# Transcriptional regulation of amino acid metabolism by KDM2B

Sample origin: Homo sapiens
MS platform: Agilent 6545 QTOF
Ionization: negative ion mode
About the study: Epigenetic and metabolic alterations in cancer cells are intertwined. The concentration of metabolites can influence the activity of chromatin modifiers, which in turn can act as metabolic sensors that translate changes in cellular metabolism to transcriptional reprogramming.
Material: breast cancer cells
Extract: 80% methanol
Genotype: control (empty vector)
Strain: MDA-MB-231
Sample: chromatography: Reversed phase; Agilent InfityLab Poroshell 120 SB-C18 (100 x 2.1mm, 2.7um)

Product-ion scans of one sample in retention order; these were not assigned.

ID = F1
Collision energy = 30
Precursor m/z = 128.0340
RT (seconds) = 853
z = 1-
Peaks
    56.996[28]
    57.376[27]
    71.674[36]
    73.477[29]
    74.793[29]
    128.034[100]

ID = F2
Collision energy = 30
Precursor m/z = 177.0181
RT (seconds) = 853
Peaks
    50.923[7]
    92.995[94]
    113.001[100]
    115.019[13]
    130.017[13]
    131.014[50]
    132.012[67]
    147.008[11]
    177.017[42]

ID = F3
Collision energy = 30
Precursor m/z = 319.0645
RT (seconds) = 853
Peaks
    130.015[22]
    131.012[23]
    173.027[34]
    174.024[100]
    175.019[35]
    182.986[20]
    188.039[43]
    189.036[33]
    214.994[33]
    232.986[31]
    254.986[26]
    276.055[20]
    278.985[64]
    287.040[21]
    288.034[25]
    298.994[53]
    301.051[53]
    302.050[65]

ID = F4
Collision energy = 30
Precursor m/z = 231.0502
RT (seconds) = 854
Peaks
    86.008[5]
    87.005[4]
    99.924[4]
    101.021[4]
    115.919[5]
    116.927[1]
    129.020[1]
    131.012[1]
    144.922[2]
    187.942[2]
    190.991[3]
    200.019[2]
    210.999[5]
    213.037[2]
    214.035[2]
    218.922[2]
    231.051[100]

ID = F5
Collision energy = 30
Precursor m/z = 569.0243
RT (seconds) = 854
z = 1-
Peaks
    73.019[14]
    84.050[13]
    201.829[13]
    208.982[14]
    244.932[14]
    304.939[13]
    354.998[30]
    362.984[19]
    364.987[51]
    378.981[15]
    384.992[100]
    404.999[72]
    425.000[41]
    428.983[16]
    468.990[14]

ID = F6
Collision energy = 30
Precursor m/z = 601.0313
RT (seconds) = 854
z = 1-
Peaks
    196.159[17]
    230.938[17]
    239.913[17]
    267.224[17]
    276.260[15]
    331.188[17]
    337.009[21]
    364.775[16]
    376.985[72]
    396.984[100]
    416.991[72]
    437.007[55]

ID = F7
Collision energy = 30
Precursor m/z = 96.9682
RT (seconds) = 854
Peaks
    70.479[5]
    78.957[100]
    79.956[6]

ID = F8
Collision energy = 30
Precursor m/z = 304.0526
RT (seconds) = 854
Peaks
    129.020[9]
    130.015[19]
    131.012[9]
    144.031[9]
    145.028[9]
    172.030[12]
    173.027[81]
    174.024[100]
    175.019[19]
    220.983[9]
    243.031[9]
    244.983[11]
    258.045[8]
    261.043[26]
    264.988[15]
    282.982[10]
    286.041[39]
    287.039[65]

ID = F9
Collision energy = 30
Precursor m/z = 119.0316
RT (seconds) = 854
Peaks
    69.567[100]
    88.797[93]

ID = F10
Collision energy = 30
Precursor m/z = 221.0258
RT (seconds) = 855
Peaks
    58.993[3]
    89.003[23]
    92.995[5]
    113.001[4]
    130.015[6]
    131.012[17]
    145.029[10]
    154.991[11]
    157.008[3]
    174.024[34]
    175.019[100]
    176.018[8]
    180.990[3]
    185.874[6]
    190.016[3]
    191.014[7]
    203.015[4]
    221.030[33]

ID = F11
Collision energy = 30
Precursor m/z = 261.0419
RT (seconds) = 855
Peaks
    129.020[28]
    130.017[100]
    131.012[61]
    216.039[3]
    217.036[16]
    218.031[26]
    219.026[4]
    243.030[10]
    244.029[9]
    261.043[10]

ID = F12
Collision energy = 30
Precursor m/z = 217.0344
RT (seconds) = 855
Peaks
    86.008[6]
    87.005[7]
    123.868[1]
    130.017[1]
    131.012[1]
    133.009[1]
    143.035[1]
    144.032[3]
    171.030[3]
    172.027[8]
    199.022[2]
    200.020[4]
    217.033[100]

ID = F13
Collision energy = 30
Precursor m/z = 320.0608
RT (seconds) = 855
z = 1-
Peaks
    130.017[28]
    131.012[35]
    174.024[100]
    175.019[92]
    188.039[49]
    189.036[68]
    214.994[27]
    232.986[20]
    254.986[44]
    258.041[18]
    260.996[21]
    276.055[23]
    278.989[32]
    288.034[38]
    298.992[29]
    301.052[35]
    302.050[90]
    303.049[29]

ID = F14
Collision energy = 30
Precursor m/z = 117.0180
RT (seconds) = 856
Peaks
    61.787[19]
    65.896[21]
    72.448[20]
    73.028[100]
    75.237[19]
    109.568[20]

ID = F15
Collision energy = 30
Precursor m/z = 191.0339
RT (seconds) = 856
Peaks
    58.993[13]
    87.924[6]
    102.947[100]
    103.919[5]
    105.016[5]
    111.007[3]
    129.020[3]
    130.017[6]
    131.012[3]
    142.991[2]
    145.012[2]
    146.937[33]
    170.986[5]

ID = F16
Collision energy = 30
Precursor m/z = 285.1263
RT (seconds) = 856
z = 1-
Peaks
    78.957[100]
    244.983[7]
    264.991[6]

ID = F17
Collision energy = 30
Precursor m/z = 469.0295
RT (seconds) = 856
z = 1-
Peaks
    174.207[20]
    278.984[28]
    284.998[55]
    305.006[100]
    316.982[38]
    325.011[73]
    340.981[22]
    344.982[39]
    348.991[31]
    359.986[24]
    368.981[38]
    381.118[75]
    387.991[18]
    388.986[44]
    408.987[57]
    425.108[50]
    428.983[60]
    448.998[33]

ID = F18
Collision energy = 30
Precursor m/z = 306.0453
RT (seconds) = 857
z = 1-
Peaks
    130.016[14]
    131.012[18]
    173.027[13]
    174.024[94]
    175.019[100]
    218.030[7]
    219.027[3]
    243.031[4]
    244.029[13]
    245.022[7]
    261.043[6]
    262.039[17]
    263.035[9]
    264.992[4]
    266.987[16]
    287.039[24]
    288.033[65]
    289.033[20]

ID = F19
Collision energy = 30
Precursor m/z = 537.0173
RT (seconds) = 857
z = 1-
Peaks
    69.888[43]
    106.881[10]
    116.837[11]
    117.142[11]
    322.992[13]
    350.991[14]
    352.982[92]
    355.773[11]
    372.992[100]
    392.997[45]
    413.002[22]
    416.979[21]
    436.990[15]
    477.000[17]

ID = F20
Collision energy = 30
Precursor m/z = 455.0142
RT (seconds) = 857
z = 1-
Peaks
    290.986[65]
    304.984[16]
    310.991[68]
    328.987[38]
    331.000[23]
    334.977[16]
    354.985[39]
    366.992[15]
    368.987[16]
    374.989[47]
    388.035[15]
    394.992[38]
    408.280[100]
    414.976[56]
    433.194[16]
    434.995[47]

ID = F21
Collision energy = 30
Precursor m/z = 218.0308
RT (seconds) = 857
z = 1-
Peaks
    72.014[1]
    86.009[2]
    87.005[7]
    144.031[2]
    145.029[2]
    171.030[1]
    172.027[6]
    173.025[6]
    178.993[1]
    200.019[2]
    201.016[1]
    218.031[100]

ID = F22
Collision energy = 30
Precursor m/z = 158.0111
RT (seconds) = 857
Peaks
    75.004[3]
    86.993[4]
    92.995[3]
    102.987[7]
    105.016[3]
    113.060[3]
    114.987[10]
    129.020[8]
    130.017[91]
    131.012[100]
    158.011[20]

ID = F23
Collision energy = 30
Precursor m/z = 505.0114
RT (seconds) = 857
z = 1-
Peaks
    61.976[7]
    104.131[7]
    126.991[9]
    318.982[10]
    340.981[100]
    345.018[10]
    360.990[69]
    370.992[8]
    376.981[10]
    380.998[27]
    384.986[10]
    396.988[13]
    404.984[23]
    424.991[13]
    433.939[9]
    444.991[28]
    464.988[13]
    484.994[10]

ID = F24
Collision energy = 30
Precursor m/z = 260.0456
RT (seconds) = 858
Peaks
    128.023[5]
    129.020[59]
    130.017[100]
    131.012[29]
    216.038[9]
    217.036[28]
    218.031[10]
    242.034[7]
    243.031[13]
    260.046[9]

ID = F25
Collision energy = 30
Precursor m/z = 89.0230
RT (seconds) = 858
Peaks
    53.350[6]
    65.278[6]
    69.686[48]
    74.656[7]
    89.023[100]

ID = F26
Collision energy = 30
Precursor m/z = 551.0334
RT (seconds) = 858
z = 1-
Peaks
    59.897[12]
    114.938[13]
    326.987[15]
    340.981[25]
    346.995[93]
    360.992[18]
    365.000[16]
    366.999[100]
    367.166[16]
    369.324[17]
    387.000[43]
    407.017[25]
    426.976[15]
    430.987[37]
    450.990[27]
    490.986[18]
    510.998[14]
    531.003[14]

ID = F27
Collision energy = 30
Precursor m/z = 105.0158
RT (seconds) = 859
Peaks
    54.885[21]
    70.474[100]
    92.578[20]
    100.214[22]

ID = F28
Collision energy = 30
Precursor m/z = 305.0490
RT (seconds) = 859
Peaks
    129.020[4]
    130.017[16]
    131.012[12]
    154.991[4]
    173.027[37]
    174.024[100]
    175.019[42]
    216.990[5]
    243.031[10]
    244.029[9]
    244.982[7]
    261.044[14]
    262.039[13]
    264.986[9]
    284.998[6]
    286.041[13]
    287.039[47]
    288.034[40]

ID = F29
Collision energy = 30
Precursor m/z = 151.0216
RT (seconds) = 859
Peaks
    71.018[3]
    92.928[5]
    104.019[20]
    105.016[100]
    122.951[4]
    130.017[10]
    131.012[43]
    136.016[4]

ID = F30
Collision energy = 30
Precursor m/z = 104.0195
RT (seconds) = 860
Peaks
    53.290[100]
    54.117[86]

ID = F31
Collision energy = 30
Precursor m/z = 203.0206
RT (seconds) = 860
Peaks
    129.020[7]
    130.017[19]
    157.015[35]
    158.011[100]
    160.027[2]
    174.024[2]
    182.988[2]

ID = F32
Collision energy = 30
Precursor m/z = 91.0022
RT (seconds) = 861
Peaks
    52.689[34]
    64.575[31]
    70.657[100]
    72.330[39]
    85.817[34]

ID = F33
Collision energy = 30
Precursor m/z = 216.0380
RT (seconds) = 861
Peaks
    76.907[1]
    85.012[3]
    86.009[13]
    87.005[3]
    92.002[1]
    111.007[1]
    131.012[1]
    133.010[2]
    143.035[2]
    171.030[9]
    197.003[2]
    198.027[3]
    199.022[5]
    216.038[100]

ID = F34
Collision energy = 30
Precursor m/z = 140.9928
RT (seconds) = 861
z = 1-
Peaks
    55.304[90]
    56.339[85]
    67.826[88]
    85.290[94]
    94.040[85]
    110.605[100]

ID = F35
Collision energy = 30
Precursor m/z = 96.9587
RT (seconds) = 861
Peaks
    78.957[84]
    79.956[4]
    96.958[100]

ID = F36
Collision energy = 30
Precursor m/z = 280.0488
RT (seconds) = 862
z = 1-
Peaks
    71.901[16]
    130.016[70]
    131.012[100]
    133.008[10]
    147.008[10]
    148.028[38]
    149.024[59]
    163.154[10]
    176.997[12]
    217.033[18]
    218.031[78]
    219.027[44]
    221.002[12]
    232.986[16]
    238.992[12]
    240.988[19]
    244.029[11]
    261.000[14]

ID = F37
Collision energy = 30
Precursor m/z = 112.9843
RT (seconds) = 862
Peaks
    68.994[100]
    70.974[6]
    112.984[4]

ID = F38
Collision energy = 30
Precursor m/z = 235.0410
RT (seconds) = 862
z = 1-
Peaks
    89.003[9]
    102.004[22]
    103.000[100]
    104.020[12]
    105.016[6]
    131.012[7]
    158.011[12]
    159.009[20]
    174.024[15]
    175.019[8]
    188.040[22]
    189.036[51]
    191.014[7]
    194.986[14]
    214.994[27]
    217.033[43]
    218.031[66]
    235.043[14]

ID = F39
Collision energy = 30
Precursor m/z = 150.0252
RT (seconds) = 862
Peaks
    78.999[5]
    92.928[6]
    104.020[64]
    105.016[100]
    130.017[32]
    131.012[60]

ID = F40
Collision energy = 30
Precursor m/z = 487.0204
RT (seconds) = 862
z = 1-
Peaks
    56.941[12]
    94.994[13]
    145.961[13]
    302.989[52]
    303.992[15]
    316.982[18]
    320.997[17]
    322.991[100]
    340.981[30]
    343.003[61]
    363.004[28]
    366.985[15]
    386.985[29]
    406.986[44]
    426.984[44]
    446.993[31]
    466.983[17]

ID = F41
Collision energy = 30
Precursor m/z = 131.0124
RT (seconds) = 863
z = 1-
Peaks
    63.061[90]
    71.689[100]
    78.894[62]
    86.418[87]
    111.561[71]
    112.175[75]
    131.014[76]

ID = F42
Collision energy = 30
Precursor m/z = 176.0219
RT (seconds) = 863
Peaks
    62.987[3]
    65.004[2]
    72.042[3]
    72.974[3]
    92.995[16]
    108.112[3]
    113.001[22]
    118.965[11]
    130.017[8]
    131.014[6]
    146.009[3]
    146.959[100]
    147.963[9]
    154.991[5]
    160.976[11]
    176.021[7]

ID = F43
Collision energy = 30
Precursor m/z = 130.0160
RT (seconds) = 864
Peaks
    54.312[69]
    62.328[61]
    69.326[67]
    87.044[61]
    97.506[57]
    99.374[61]
    108.629[66]
    130.015[100]

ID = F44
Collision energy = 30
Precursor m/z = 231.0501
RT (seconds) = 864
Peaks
    70.042[1]
    85.114[1]
    86.008[6]
    87.005[5]
    99.924[5]
    100.025[3]
    101.021[3]
    115.919[5]
    116.927[2]
    143.951[2]
    144.922[2]
    182.986[2]
    190.991[3]
    199.025[1]
    210.999[4]
    214.035[1]
    218.922[1]
    231.051[100]

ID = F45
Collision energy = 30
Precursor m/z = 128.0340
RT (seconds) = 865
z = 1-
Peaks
    53.076[26]
    60.037[29]
    63.393[25]
    90.619[29]
    98.274[25]
    128.034[100]

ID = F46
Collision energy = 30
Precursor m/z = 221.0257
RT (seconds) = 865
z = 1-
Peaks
    58.993[3]
    89.004[18]
    92.994[3]
    103.919[3]
    113.001[4]
    130.015[6]
    131.012[15]
    144.031[4]
    145.028[9]
    154.991[6]
    157.006[3]
    174.024[34]
    175.019[100]
    176.018[6]
    185.874[5]
    191.014[9]
    200.997[3]
    203.015[3]

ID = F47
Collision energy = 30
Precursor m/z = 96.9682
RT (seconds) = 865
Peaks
    70.477[8]
    78.957[100]
    79.956[5]

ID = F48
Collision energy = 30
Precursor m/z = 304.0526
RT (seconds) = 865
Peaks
    129.020[11]
    130.017[22]
    131.012[9]
    172.032[10]
    173.027[90]
    174.024[100]
    175.020[19]
    216.990[10]
    220.986[7]
    243.029[16]
    244.983[11]
    258.045[8]
    260.046[8]
    261.043[22]
    264.992[12]
    284.998[10]
    286.041[44]
    287.039[77]

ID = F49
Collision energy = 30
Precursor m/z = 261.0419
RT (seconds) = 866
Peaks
    129.020[27]
    130.017[100]
    131.012[62]
    216.039[2]
    217.033[15]
    218.031[25]
    219.027[4]
    243.031[10]
    244.026[9]
    261.040[10]

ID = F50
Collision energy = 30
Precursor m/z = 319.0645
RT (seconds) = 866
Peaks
    130.017[21]
    131.012[23]
    173.027[36]
    174.024[100]
    175.019[38]
    187.043[21]
    188.039[57]
    189.036[32]
    214.994[28]
    232.986[22]
    238.992[21]
    276.055[23]
    278.986[47]
    287.040[27]
    288.034[24]
    298.992[40]
    301.052[59]
    302.050[35]

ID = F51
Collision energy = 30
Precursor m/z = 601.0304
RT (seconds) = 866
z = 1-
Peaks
    62.980[12]
    65.033[14]
    239.048[15]
    355.971[15]
    364.993[16]
    376.981[54]
    390.980[15]
    392.975[16]
    396.985[100]
    416.992[73]
    436.998[44]
    526.815[14]

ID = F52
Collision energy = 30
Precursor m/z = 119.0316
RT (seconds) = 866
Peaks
    56.031[70]
    62.218[78]
    69.536[78]
    72.977[100]
    77.446[81]
    85.314[92]
    87.504[82]
    100.015[74]

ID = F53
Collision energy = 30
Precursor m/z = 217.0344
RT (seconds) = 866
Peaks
    82.999[1]
    86.009[7]
    87.005[7]
    92.046[1]
    119.987[1]
    130.017[1]
    131.014[1]
    143.035[1]
    144.031[3]
    171.030[2]
    172.027[10]
    199.025[2]
    200.020[4]
    212.099[1]
    217.036[100]

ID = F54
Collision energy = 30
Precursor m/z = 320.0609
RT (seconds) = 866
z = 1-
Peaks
    130.017[21]
    131.012[43]
    145.028[22]
    174.024[71]
    175.019[100]
    188.039[47]
    189.036[54]
    216.987[15]
    232.986[15]
    254.987[44]
    276.051[17]
    278.984[20]
    288.034[34]
    289.033[15]
    298.992[16]
    301.052[32]
    302.049[85]
    303.049[21]

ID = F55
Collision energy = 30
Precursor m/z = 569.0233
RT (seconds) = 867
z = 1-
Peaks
    71.005[26]
    88.113[10]
    215.780[11]
    340.981[18]
    364.985[58]
    384.991[100]
    404.992[57]
    408.987[17]
    425.008[30]
    448.989[23]
    468.990[20]
    488.990[35]

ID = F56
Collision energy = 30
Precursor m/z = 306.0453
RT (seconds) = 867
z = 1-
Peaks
    130.017[11]
    131.012[19]
    145.028[3]
    173.027[15]
    174.024[83]
    175.019[100]
    216.990[3]
    218.031[3]
    243.031[3]
    244.030[11]
    245.023[5]
    261.040[3]
    262.038[17]
    263.035[10]
    266.987[10]
    287.039[22]
    288.034[61]
    289.033[23]

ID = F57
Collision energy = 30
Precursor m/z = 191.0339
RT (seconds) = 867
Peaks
    58.993[12]
    87.924[6]
    102.947[100]
    103.919[6]
    105.016[4]
    111.008[4]
    129.020[2]
    130.016[6]
    131.012[3]
    142.991[2]
    145.010[2]
    146.937[33]
    170.986[5]
    174.024[2]

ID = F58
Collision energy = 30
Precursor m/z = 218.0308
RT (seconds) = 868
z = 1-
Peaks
    72.014[1]
    86.008[3]
    87.005[6]
    143.035[1]
    144.031[2]
    145.029[2]
    172.027[6]
    173.025[6]
    199.022[1]
    200.020[2]
    201.016[1]
    218.031[100]

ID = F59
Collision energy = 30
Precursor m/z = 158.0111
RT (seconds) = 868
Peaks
    86.992[2]
    92.994[5]
    97.064[2]
    102.988[6]
    104.020[2]
    113.002[3]
    114.987[10]
    125.158[2]
    129.020[9]
    130.016[100]
    131.012[94]
    148.026[2]
    158.010[22]

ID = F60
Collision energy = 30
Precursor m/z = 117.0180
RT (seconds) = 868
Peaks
    51.974[26]
    73.028[100]
    97.879[27]
    99.924[32]

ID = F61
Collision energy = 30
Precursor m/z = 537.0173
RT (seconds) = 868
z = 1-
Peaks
    61.987[12]
    130.991[14]
    227.857[16]
    288.898[14]
    291.874[12]
    350.985[21]
    352.981[85]
    366.979[16]
    372.991[100]
    390.980[16]
    392.997[48]
    396.980[18]
    413.002[22]
    436.990[30]
    517.022[13]

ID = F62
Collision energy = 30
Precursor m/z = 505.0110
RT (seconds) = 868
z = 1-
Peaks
    72.981[12]
    149.864[11]
    219.273[10]
    338.984[13]
    340.981[100]
    354.979[13]
    360.990[62]
    364.987[11]
    378.981[15]
    380.998[18]
    396.988[16]
    404.984[28]
    424.991[29]
    444.991[15]
    485.004[18]

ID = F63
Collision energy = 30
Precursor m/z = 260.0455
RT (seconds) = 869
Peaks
    128.023[4]
    129.020[56]
    130.017[100]
    131.012[25]
    216.038[10]
    217.033[26]
    218.031[11]
    242.035[7]
    243.031[14]
    260.047[8]

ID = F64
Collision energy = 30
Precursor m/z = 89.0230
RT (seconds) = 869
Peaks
    62.935[6]
    70.356[22]
    72.817[6]
    89.023[100]

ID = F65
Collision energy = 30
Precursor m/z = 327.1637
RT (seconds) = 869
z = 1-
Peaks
    83.049[1]
    158.921[1]
    179.848[1]
    242.984[8]
    266.988[5]
    285.725[1]
    286.989[3]
    295.246[1]
    306.980[4]
    309.206[3]
    327.166[100]

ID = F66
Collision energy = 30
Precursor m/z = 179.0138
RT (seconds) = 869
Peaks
    92.995[10]
    100.022[5]
    103.000[11]
    130.994[10]
    132.012[55]
    133.008[100]
    135.024[9]
    150.952[8]
    156.177[5]
    158.986[6]

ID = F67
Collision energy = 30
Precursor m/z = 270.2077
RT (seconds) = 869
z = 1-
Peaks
    112.124[1]
    186.999[1]
    204.988[1]
    207.004[1]
    209.191[19]
    210.193[1]
    210.999[1]
    226.218[1]
    238.300[1]
    250.994[1]
    252.198[3]
    253.181[29]
    254.185[3]
    270.207[100]

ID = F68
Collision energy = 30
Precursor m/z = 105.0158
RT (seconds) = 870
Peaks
    70.470[100]
    81.783[24]
    83.503[29]
    90.259[21]
    90.512[22]
    96.095[24]

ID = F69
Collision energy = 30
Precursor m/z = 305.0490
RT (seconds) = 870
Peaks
    130.015[14]
    131.012[12]
    144.031[3]
    145.028[4]
    173.027[35]
    174.024[100]
    175.019[47]
    220.983[5]
    243.030[9]
    244.029[11]
    244.982[8]
    261.043[11]
    262.039[14]
    264.991[9]
    284.998[5]
    286.042[9]
    287.039[51]
    288.034[46]

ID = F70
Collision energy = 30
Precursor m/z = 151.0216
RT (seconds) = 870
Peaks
    96.863[4]
    97.864[4]
    104.020[18]
    105.016[100]
    116.007[4]
    130.015[10]
    131.012[42]

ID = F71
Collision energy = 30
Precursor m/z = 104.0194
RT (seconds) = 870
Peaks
    52.184[44]
    60.425[49]
    70.850[53]
    71.992[100]
    76.456[51]

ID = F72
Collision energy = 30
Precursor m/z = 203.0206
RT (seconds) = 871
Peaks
    129.020[8]
    130.017[18]
    157.015[36]
    158.011[100]
    160.027[2]
    174.024[2]

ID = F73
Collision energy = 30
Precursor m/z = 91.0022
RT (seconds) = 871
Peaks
    58.950[49]
    63.767[42]
    70.851[100]
    84.966[47]

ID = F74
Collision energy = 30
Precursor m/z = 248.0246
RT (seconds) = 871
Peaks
    103.000[13]
    130.017[10]
    131.012[17]
    173.027[17]
    174.024[82]
    175.019[53]
    184.002[9]
    201.022[20]
    202.020[100]
    203.015[70]
    217.033[20]
    218.031[70]
    219.027[46]
    220.029[17]
    221.027[12]
    226.992[9]
    228.990[13]
    231.052[9]
